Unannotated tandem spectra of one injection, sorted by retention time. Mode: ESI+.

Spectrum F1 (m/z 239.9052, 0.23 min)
60.0812	4
74.0240	15
80.9481	10
82.9451	3
84.0446	3
90.9767	100
114.0665	3
120.0117	32
120.9664	5
122.0272	24
137.0600	4
151.9837	47
181.0496	5
195.0269	3

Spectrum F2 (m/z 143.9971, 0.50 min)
72.0811	3
84.9599	100
100.1122	15
102.9704	12
114.1154	9
120.9811	4
121.9664	3

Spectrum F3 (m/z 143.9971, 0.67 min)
72.0811	3
84.9599	100
100.1122	14
102.9704	14
114.1154	10
120.9811	3
121.9664	3
122.0194	2

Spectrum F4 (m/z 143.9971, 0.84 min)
56.9653	2
72.0811	2
84.9599	100
100.1122	14
102.9704	13
114.1154	9
120.9810	3
121.9664	3

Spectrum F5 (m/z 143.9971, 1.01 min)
56.9653	2
79.0181	3
84.9599	100
100.1122	13
102.9704	15
114.1154	8
120.9811	3
121.9664	3
125.9865	2

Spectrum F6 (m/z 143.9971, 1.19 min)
56.9653	2
72.0811	3
84.9599	100
100.1122	13
102.9704	13
114.1154	8
120.9810	3
121.9664	2
125.9866	2

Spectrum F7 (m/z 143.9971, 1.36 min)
56.9653	2
84.9599	100
100.1122	12
102.9704	12
114.1154	9
120.9811	4
121.9664	3
122.0194	3
125.9865	2

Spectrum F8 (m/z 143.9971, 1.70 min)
56.9653	2
84.9599	100
100.1122	11
102.9704	14
114.1154	9
120.0239	2
120.9811	3
121.9665	2
122.0195	3

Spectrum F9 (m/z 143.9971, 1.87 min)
56.9653	2
72.0811	3
84.9598	100
100.1122	13
102.9704	14
114.1154	9
120.0239	2
120.9810	3
121.9663	2
122.0194	3
125.9865	3

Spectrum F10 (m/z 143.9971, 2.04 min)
72.0811	3
84.9599	100
100.1122	15
102.9704	13
114.1154	10
120.0238	2
120.9811	3
121.9665	3
122.0194	3

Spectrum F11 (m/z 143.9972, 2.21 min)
56.9653	3
72.0812	3
79.0181	4
84.9599	100
100.1122	17
102.9704	14
114.1154	15
120.0239	3
120.9811	3
121.9664	3
122.0196	3
125.9865	2

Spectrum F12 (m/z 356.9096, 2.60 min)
63.8900	5
80.1095	4
90.9767	100
91.8605	5
98.8895	5
105.9532	5
113.0519	5
167.1637	6
213.1613	5
220.9351	51
288.9225	19

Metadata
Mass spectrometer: Q Exactive
This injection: run type: blank
Dataset: U19 T1000 Serum Untargeted Metabolomics
Keywords: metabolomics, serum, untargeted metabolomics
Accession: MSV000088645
